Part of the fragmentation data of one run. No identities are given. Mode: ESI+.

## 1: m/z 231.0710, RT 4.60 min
(128.061 139)
(133.066 136)
(144.057 142)
(145.067 197)
(155.087 172)
(157.063 377)
(157.072 397)
(158.074 619)
(161.098 255)
(170.075 206)
(171.080 616)
(171.090 184)
(172.082 141)
(172.090 274)
(173.096 299)
(174.070 253)
(185.094 161)
(189.092 1000)

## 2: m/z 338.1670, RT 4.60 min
(86.097 353)
(105.071 141)
(119.086 366)
(129.074 91)
(132.101 173)
(133.101 133)
(133.107 47)
(143.089 51)
(145.098 78)
(147.077 127)
(147.086 238)
(161.097 1000)
(162.098 74)
(179.110 42)
(189.090 294)
(189.099 99)
(274.182 113)
(292.193 79)

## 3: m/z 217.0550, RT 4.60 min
(91.056 128)
(107.050 130)
(127.056 128)
(128.064 714)
(132.055 126)
(133.064 208)
(143.086 112)
(146.071 192)
(152.063 159)
(153.070 179)
(157.069 218)
(158.072 168)
(160.052 162)
(161.062 177)
(161.096 521)
(171.081 1000)
(174.067 197)
(189.092 124)

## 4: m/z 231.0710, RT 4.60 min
(128.068 125)
(129.070 178)
(133.062 136)
(144.058 225)
(145.064 301)
(157.065 521)
(158.070 504)
(158.078 194)
(159.078 159)
(161.098 216)
(171.080 665)
(171.091 127)
(172.082 197)
(172.091 252)
(173.096 313)
(174.066 261)
(185.093 139)
(189.091 1000)

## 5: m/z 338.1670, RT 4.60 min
(86.098 268)
(91.053 60)
(91.059 60)
(105.068 77)
(105.076 66)
(117.069 49)
(119.086 343)
(129.070 38)
(132.101 100)
(133.063 44)
(133.073 67)
(133.102 112)
(133.110 39)
(143.087 149)
(147.081 303)
(161.097 1000)
(162.100 75)
(189.094 239)

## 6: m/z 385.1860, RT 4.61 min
(91.053 349)
(91.060 228)
(112.114 70)
(119.051 80)
(121.027 46)
(125.099 45)
(133.064 119)
(135.087 54)
(136.079 44)
(161.058 1000)
(161.068 295)
(178.094 53)
(226.080 44)
(279.117 47)
(304.151 120)
(367.194 47)
(367.211 118)
(367.233 51)

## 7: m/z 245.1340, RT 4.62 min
(115.059 113)
(130.067 1000)
(132.077 113)
(132.086 125)
(143.078 210)
(144.080 283)
(147.055 151)
(154.062 162)
(157.071 146)
(157.077 367)
(159.094 133)
(159.104 175)
(163.097 126)
(169.079 138)
(171.108 135)
(190.048 173)
(190.057 171)
(227.154 247)

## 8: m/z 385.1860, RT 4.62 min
(91.052 293)
(91.057 219)
(103.052 22)
(119.052 78)
(133.066 75)
(135.050 38)
(150.099 16)
(160.078 29)
(161.061 1000)
(162.066 20)
(173.025 18)
(178.085 102)
(178.096 40)
(185.057 19)
(258.149 18)
(304.156 26)
(367.211 114)
(368.215 17)

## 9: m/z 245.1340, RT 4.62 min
(109.102 177)
(121.090 129)
(130.059 241)
(130.066 1000)
(132.084 145)
(134.100 155)
(135.081 227)
(144.077 117)
(144.085 292)
(145.086 186)
(157.079 183)
(157.092 154)
(158.093 132)
(159.089 131)
(159.102 378)
(167.059 161)
(171.089 124)
(183.099 134)

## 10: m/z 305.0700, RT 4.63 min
(123.040 74)
(123.046 89)
(130.070 61)
(131.072 205)
(131.086 67)
(132.082 96)
(137.023 116)
(159.090 99)
(189.130 65)
(206.127 82)
(214.126 66)
(223.145 113)
(242.187 76)
(260.200 169)
(270.191 60)
(273.032 66)
(287.186 62)
(288.200 1000)

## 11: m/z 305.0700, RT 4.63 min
(79.061 80)
(96.084 75)
(100.098 52)
(105.070 59)
(120.081 79)
(121.031 51)
(130.066 68)
(135.091 58)
(159.087 52)
(159.105 62)
(186.130 60)
(223.144 117)
(259.181 51)
(260.199 112)
(260.210 57)
(270.189 91)
(288.197 1000)
(288.222 70)

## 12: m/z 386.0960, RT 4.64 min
(91.054 507)
(92.058 23)
(103.056 25)
(119.049 65)
(133.067 136)
(135.044 26)
(135.082 25)
(136.079 14)
(145.057 14)
(160.078 33)
(161.060 1000)
(162.064 58)
(173.025 21)
(178.088 96)

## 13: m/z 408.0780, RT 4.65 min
(119.089 396)
(127.080 284)
(193.134 242)
(200.070 1000)
(211.189 264)
(225.133 252)
(261.131 408)
(307.178 292)
(308.178 213)
(317.240 284)
(326.028 248)
(328.086 380)
(337.207 224)
(349.189 252)
(349.212 252)
(363.188 408)
(391.226 222)
(391.271 244)

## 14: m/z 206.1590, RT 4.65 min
(65.040 13)
(83.085 15)
(91.057 48)
(94.066 64)
(96.064 13)
(96.075 14)
(105.035 16)
(105.066 41)
(105.073 68)
(107.086 181)
(121.030 83)
(122.033 19)
(124.113 1000)
(125.111 53)
(125.118 36)
(149.021 108)
(149.029 67)
(164.114 14)

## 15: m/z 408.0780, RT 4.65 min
(109.075 182)
(112.117 209)
(156.070 221)
(161.056 172)
(161.070 197)
(193.123 194)
(200.070 1000)
(216.138 249)
(290.187 194)
(326.029 234)
(348.225 266)
(348.248 236)
(362.102 213)
(365.204 212)
(373.052 222)
(380.166 228)
(390.247 197)
(391.208 390)

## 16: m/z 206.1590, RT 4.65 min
(65.040 32)
(68.051 25)
(91.057 49)
(91.063 27)
(93.035 28)
(95.062 23)
(95.077 24)
(105.073 37)
(107.087 126)
(109.091 38)
(121.030 173)
(124.112 1000)
(125.106 75)
(125.118 109)
(133.105 22)
(149.022 214)
(149.031 70)
(149.040 29)

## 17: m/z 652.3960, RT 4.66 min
(87.044 22)
(89.060 336)
(131.068 40)
(133.087 1000)
(134.090 49)
(157.086 18)
(175.097 28)
(177.113 394)
(178.120 38)
(219.120 17)
(221.140 67)
(221.151 22)
(265.164 45)
(309.196 50)
(591.357 22)
(635.386 241)
(636.382 49)
(636.407 20)

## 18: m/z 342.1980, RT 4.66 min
(74.026 189)
(84.050 105)
(97.084 106)
(112.111 255)
(125.099 201)
(156.101 1000)
(196.129 190)
(196.137 511)
(200.163 105)
(214.146 188)
(215.143 152)
(224.121 105)
(244.073 125)
(254.061 100)
(260.124 107)
(278.210 97)
(297.130 106)
(342.199 186)

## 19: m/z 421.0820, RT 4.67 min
(123.045 1000)
(139.045 107)
(185.106 41)
(213.085 54)
(214.096 64)
(215.055 94)
(227.011 74)
(231.004 64)
(243.013 50)
(247.060 180)
(255.005 70)
(264.236 44)
(305.099 185)
(311.074 112)
(347.039 275)
(363.073 52)
(381.198 44)
(403.096 73)

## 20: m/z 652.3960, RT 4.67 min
(87.043 16)
(89.060 375)
(131.069 42)
(133.086 1000)
(134.091 43)
(134.098 16)
(175.099 51)
(177.111 391)
(178.119 21)
(219.123 15)
(221.137 91)
(222.141 18)
(265.164 55)
(309.190 45)
(353.222 22)
(591.371 15)
(635.385 287)
(636.386 99)

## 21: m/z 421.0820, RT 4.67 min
(123.044 1000)
(124.050 100)
(185.100 64)
(213.087 111)
(215.056 85)
(227.012 61)
(228.996 55)
(247.063 61)
(255.002 59)
(267.063 63)
(267.073 48)
(285.051 62)
(305.100 77)
(311.064 66)
(347.033 120)
(347.045 46)
(363.070 36)
(365.050 39)

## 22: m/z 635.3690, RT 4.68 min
(89.061 557)
(131.066 75)
(131.073 91)
(133.081 468)
(133.088 1000)
(134.093 94)
(175.098 79)
(177.104 191)
(177.110 397)
(177.121 186)
(197.156 67)
(219.114 64)
(247.113 119)
(277.123 70)
(474.154 84)
(503.199 87)
(577.345 65)
(635.360 396)

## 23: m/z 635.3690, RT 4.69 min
(89.061 857)
(91.080 101)
(133.084 735)
(133.093 1000)
(177.114 590)
(179.141 105)
(185.076 118)
(209.134 134)
(257.062 105)
(320.230 112)
(399.137 149)
(418.155 138)
(550.185 125)
(556.141 153)
(565.174 145)
(575.277 96)
(617.223 121)
(635.371 149)

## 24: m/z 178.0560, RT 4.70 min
(77.039 126)
(79.055 129)
(89.041 56)
(90.046 148)
(91.051 50)
(93.073 47)
(102.052 48)
(103.056 223)
(105.070 207)
(109.065 48)
(118.036 82)
(118.042 288)
(118.051 79)
(119.053 45)
(120.059 45)
(133.066 1000)
(161.052 46)
(161.061 116)

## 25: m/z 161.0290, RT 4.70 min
(75.022 131)
(77.039 575)
(79.052 200)
(79.057 156)
(79.064 127)
(89.041 813)
(90.043 499)
(90.049 625)
(91.053 167)
(92.025 145)
(103.055 283)
(105.071 494)
(115.055 196)
(115.065 138)
(118.038 1000)
(118.045 490)
(131.048 141)
(133.062 154)

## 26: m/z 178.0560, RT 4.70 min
(77.041 258)
(79.056 246)
(80.059 52)
(89.039 66)
(90.042 89)
(90.050 84)
(91.057 199)
(96.958 55)
(103.053 216)
(105.071 273)
(109.064 54)
(109.071 55)
(118.042 605)
(120.056 45)
(133.064 1000)
(133.074 136)
(151.053 48)
(161.061 175)

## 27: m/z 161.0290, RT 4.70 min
(77.039 343)
(79.053 101)
(89.040 420)
(90.047 831)
(91.052 103)
(102.047 166)
(103.056 327)
(104.056 76)
(105.068 205)
(105.074 126)
(115.057 232)
(117.062 145)
(117.076 161)
(118.042 1000)
(128.060 141)
(133.064 314)
(143.047 141)
(146.075 105)

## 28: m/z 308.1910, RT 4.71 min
(91.057 231)
(105.072 367)
(117.068 212)
(119.086 198)
(119.094 198)
(121.100 364)
(131.085 264)
(145.101 450)
(147.118 596)
(147.125 240)
(165.114 319)
(190.122 356)
(208.134 465)
(272.201 209)
(290.213 1000)
(291.209 217)
(291.225 249)
(308.189 205)

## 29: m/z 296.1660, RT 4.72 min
(114.055 14)
(114.089 24)
(114.096 18)
(138.129 17)
(145.105 15)
(147.087 14)
(198.086 28)
(198.095 39)
(199.100 275)
(200.103 21)
(200.119 15)
(214.081 17)
(214.122 1000)
(215.127 167)
(223.086 15)
(241.058 16)
(278.064 21)
(296.163 31)

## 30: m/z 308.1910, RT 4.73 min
(91.052 114)
(111.055 93)
(119.090 103)
(129.065 89)
(129.075 103)
(133.103 106)
(145.102 93)
(147.116 205)
(162.140 116)
(164.106 92)
(190.119 88)
(249.142 194)
(272.202 169)
(290.180 145)
(290.214 1000)
(291.166 124)
(291.201 95)
(291.215 115)

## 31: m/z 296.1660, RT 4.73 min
(83.085 15)
(105.078 15)
(113.121 23)
(114.091 23)
(123.118 14)
(135.092 11)
(150.127 10)
(199.103 206)
(200.108 21)
(214.124 1000)
(215.124 93)
(215.134 77)
(269.045 17)

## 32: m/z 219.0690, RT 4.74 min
(91.059 120)
(105.072 194)
(105.081 132)
(118.073 159)
(119.081 106)
(120.040 169)
(120.047 666)
(129.072 120)
(133.073 89)
(135.073 100)
(135.083 103)
(138.057 1000)
(141.012 152)
(145.114 179)
(155.087 108)
(159.079 109)
(173.109 117)
(191.073 91)

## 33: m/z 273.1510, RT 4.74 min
(98.025 324)
(129.072 90)
(131.083 84)
(133.101 132)
(144.016 104)
(149.140 79)
(160.113 148)
(168.140 1000)
(169.143 125)
(177.100 118)
(182.120 90)
(191.117 88)
(194.155 378)
(212.164 88)
(220.087 95)
(232.126 85)
(233.135 88)
(237.158 311)

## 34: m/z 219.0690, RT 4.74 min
(91.059 179)
(92.051 131)
(105.070 214)
(118.076 169)
(119.083 101)
(120.045 1000)
(120.053 359)
(121.032 116)
(129.072 178)
(133.106 139)
(138.057 925)
(146.063 100)
(146.073 81)
(159.120 81)
(161.097 98)
(165.069 119)
(191.086 150)
(201.039 79)

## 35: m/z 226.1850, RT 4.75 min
(83.086 103)
(91.057 21)
(107.052 25)
(118.066 87)
(118.074 16)
(120.084 27)
(126.128 1000)
(127.131 55)
(135.080 11)
(145.077 68)
(153.070 15)
(154.870 13)
(170.104 16)
(171.099 20)
(184.060 13)
(197.065 12)
(212.083 10)
(212.093 11)

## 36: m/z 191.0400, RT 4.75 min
(79.057 100)
(91.054 625)
(92.055 104)
(102.046 156)
(102.052 146)
(103.054 252)
(105.035 407)
(118.041 227)
(119.050 1000)
(120.054 225)
(132.058 982)
(133.028 556)
(133.040 142)
(133.062 116)
(147.046 411)
(148.052 724)
(151.055 149)
(163.073 124)

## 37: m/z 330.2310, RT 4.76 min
(67.056 81)
(81.078 103)
(83.087 93)
(91.049 77)
(93.073 151)
(95.084 150)
(95.089 97)
(107.090 85)
(135.120 209)
(137.092 86)
(163.049 75)
(259.154 88)
(276.231 227)
(284.193 92)
(294.247 1000)
(295.246 252)
(312.257 983)
(313.263 175)

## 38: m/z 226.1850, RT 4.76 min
(55.054 24)
(83.087 114)
(91.059 14)
(105.072 17)
(118.064 58)
(126.128 1000)
(127.130 42)
(135.081 13)
(145.080 56)
(154.075 17)
(211.138 20)

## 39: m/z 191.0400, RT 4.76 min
(77.039 241)
(89.038 120)
(91.055 953)
(102.049 432)
(103.053 275)
(105.033 411)
(117.034 207)
(118.042 337)
(119.050 929)
(120.057 442)
(131.048 130)
(132.057 735)
(133.030 1000)
(147.044 551)
(148.050 579)
(148.059 255)
(151.056 114)
(163.074 279)

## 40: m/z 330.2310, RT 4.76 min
(67.053 66)
(91.060 89)
(93.072 147)
(95.085 230)
(97.102 76)
(107.090 146)
(109.105 87)
(119.089 78)
(135.085 127)
(139.110 77)
(198.150 66)
(248.131 71)
(266.259 76)
(276.239 180)
(294.244 1000)
(295.243 183)
(312.254 992)
(313.253 106)

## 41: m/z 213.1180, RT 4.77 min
(55.056 313)
(67.056 454)
(71.052 604)
(77.042 443)
(79.055 1000)
(81.070 887)
(83.087 436)
(91.054 868)
(93.070 597)
(95.086 441)
(97.069 556)
(97.101 823)
(97.107 274)
(101.096 294)
(107.087 293)
(125.096 339)
(131.089 405)
(183.100 315)

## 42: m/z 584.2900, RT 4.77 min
(120.082 653)
(121.087 78)
(143.118 153)
(166.085 61)
(166.092 110)
(171.113 383)
(176.107 113)
(221.128 414)
(249.125 1000)
(250.125 107)
(267.134 445)
(273.159 151)
(318.181 234)
(396.194 385)
(397.190 84)
(419.231 135)
(566.287 71)
(566.308 104)

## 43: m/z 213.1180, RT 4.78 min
(55.054 309)
(69.074 245)
(71.048 200)
(77.042 450)
(79.056 681)
(79.062 311)
(81.070 1000)
(83.084 829)
(83.092 267)
(91.053 617)
(93.071 484)
(97.066 723)
(97.072 275)
(97.103 776)
(105.071 631)
(107.086 679)
(125.096 469)
(131.086 175)

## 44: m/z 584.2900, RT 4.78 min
(120.082 784)
(143.117 194)
(166.092 93)
(171.114 380)
(176.107 127)
(221.129 573)
(222.133 111)
(249.123 1000)
(250.128 115)
(267.135 680)
(273.156 127)
(273.166 164)
(318.181 125)
(396.192 366)
(414.198 200)
(419.234 156)
(566.292 85)
(566.313 115)

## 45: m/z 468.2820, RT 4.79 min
(83.060 15)
(110.072 492)
(156.077 1000)
(157.081 47)
(288.209 28)
(304.204 188)
(305.206 22)
(332.198 22)
(350.208 295)
(351.219 32)
(368.272 31)
(386.281 89)
(414.276 53)
(415.289 17)
(432.287 102)
(433.296 27)
(450.298 22)
(468.277 29)

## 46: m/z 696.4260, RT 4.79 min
(87.045 54)
(89.060 342)
(89.066 123)
(117.091 25)
(131.067 55)
(131.076 38)
(133.086 1000)
(175.104 46)
(177.112 480)
(178.120 23)
(221.139 138)
(265.173 56)
(309.192 50)
(442.232 22)
(547.335 24)
(679.412 500)
(680.393 33)
(680.426 93)

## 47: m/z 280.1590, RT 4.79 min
(110.065 77)
(140.105 67)
(145.086 92)
(149.032 76)
(168.095 88)
(172.128 63)
(173.054 115)
(201.048 258)
(202.047 289)
(202.063 64)
(216.146 106)
(220.167 531)
(234.179 185)
(234.190 177)
(235.185 85)
(262.160 71)
(262.185 1000)
(263.188 99)

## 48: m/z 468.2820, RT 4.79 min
(110.072 696)
(111.078 18)
(156.077 1000)
(157.086 20)
(288.217 17)
(304.205 196)
(305.211 27)
(310.176 45)
(350.211 309)
(351.211 30)
(368.276 25)
(386.282 112)
(414.273 46)
(415.279 17)
(432.288 129)
(433.285 37)
(433.307 18)
(450.291 52)

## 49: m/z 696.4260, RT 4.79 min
(87.050 20)
(89.060 274)
(131.070 59)
(133.087 1000)
(134.092 16)
(175.098 48)
(177.114 527)
(178.116 24)
(221.141 140)
(222.145 30)
(265.164 82)
(267.181 17)
(309.193 49)
(353.220 53)
(441.275 36)
(459.287 17)
(679.412 374)
(680.416 159)

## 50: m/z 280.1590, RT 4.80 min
(79.055 96)
(107.059 134)
(121.065 247)
(139.082 100)
(144.098 172)
(153.139 106)
(163.078 106)
(163.106 112)
(179.089 81)
(191.094 126)
(201.048 257)
(201.062 123)
(202.051 1000)
(206.128 92)
(220.168 471)
(234.187 185)
(262.179 810)
(263.192 313)

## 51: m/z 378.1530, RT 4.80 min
(107.045 30)
(107.052 104)
(121.031 33)
(200.070 99)
(227.083 215)
(246.081 24)
(246.093 54)
(246.112 38)
(248.107 132)
(265.105 607)
(266.103 26)
(266.118 51)
(274.087 1000)
(281.113 29)
(296.190 24)
(333.119 29)
(339.030 28)
(361.174 23)

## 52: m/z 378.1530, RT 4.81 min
(107.044 30)
(107.050 93)
(159.094 46)
(185.077 34)
(200.066 32)
(200.075 31)
(227.082 279)
(231.129 33)
(247.095 56)
(248.106 158)
(265.106 880)
(266.108 79)
(274.087 1000)
(277.147 24)
(316.094 33)
(316.108 50)
(333.118 29)
(334.200 29)

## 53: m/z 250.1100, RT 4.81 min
(107.090 488)
(108.051 339)
(120.061 331)
(133.061 958)
(137.100 389)
(147.122 1000)
(149.025 868)
(159.112 405)
(159.120 339)
(167.051 587)
(171.137 306)
(173.097 322)
(192.093 711)
(193.093 626)
(206.097 347)
(207.116 661)
(209.113 587)
(234.096 571)

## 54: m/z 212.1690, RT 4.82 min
(55.053 102)
(67.056 135)
(71.060 89)
(83.080 80)
(83.086 260)
(93.069 73)
(95.087 1000)
(113.096 120)
(130.120 328)
(130.126 779)
(141.073 77)
(157.077 104)
(170.095 87)
(182.091 125)
(184.114 109)
(195.101 108)
(196.114 756)
(197.123 423)

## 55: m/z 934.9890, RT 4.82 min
(726.461 12)
(868.464 9)
(868.967 13)
(898.507 9)
(934.982 1000)

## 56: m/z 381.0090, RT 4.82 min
(121.103 39)
(123.045 1000)
(124.054 28)
(156.103 116)
(169.089 87)
(227.124 39)
(237.056 34)
(255.065 49)
(259.001 236)
(265.055 39)
(283.061 270)
(283.076 47)
(284.061 40)
(284.076 25)
(335.031 45)
(363.020 69)
(363.034 106)
(364.034 25)

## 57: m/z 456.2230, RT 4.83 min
(138.088 24)
(138.096 69)
(140.103 31)
(140.111 23)
(165.102 23)
(190.047 30)
(204.066 141)
(222.077 46)
(235.188 27)
(247.182 1000)
(248.183 92)
(354.217 32)
(382.216 53)
(424.224 65)
(438.238 296)
(439.197 22)
(439.235 35)
(439.251 52)

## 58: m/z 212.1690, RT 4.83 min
(55.053 255)
(67.058 203)
(83.084 315)
(93.068 164)
(95.080 257)
(95.086 1000)
(113.098 174)
(130.120 577)
(130.127 633)
(156.088 195)
(168.082 164)
(182.098 315)
(183.101 221)
(196.109 618)
(196.118 349)
(197.107 181)
(197.115 190)
(197.124 202)

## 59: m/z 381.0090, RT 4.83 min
(123.044 1000)
(124.043 43)
(156.104 124)
(166.123 42)
(169.086 217)
(176.997 41)
(198.159 50)
(227.128 92)
(255.066 78)
(258.999 139)
(265.066 45)
(283.060 297)
(283.070 111)
(284.068 48)
(300.117 42)
(335.027 45)
(340.033 38)
(363.027 179)

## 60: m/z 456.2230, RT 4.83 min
(122.098 15)
(138.091 65)
(140.110 38)
(162.053 14)
(165.101 23)
(204.065 149)
(222.083 16)
(235.183 41)
(247.182 1000)
(248.184 124)
(342.152 13)
(354.216 31)
(354.230 17)
(382.209 37)
(424.228 74)
(438.241 291)
(438.268 16)
(439.243 69)

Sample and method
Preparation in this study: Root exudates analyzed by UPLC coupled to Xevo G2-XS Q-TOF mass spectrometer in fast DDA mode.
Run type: pooled QC
Study: CoverCrop RootExudates LCMS/MS DDA
Keywords: cover crops
Repository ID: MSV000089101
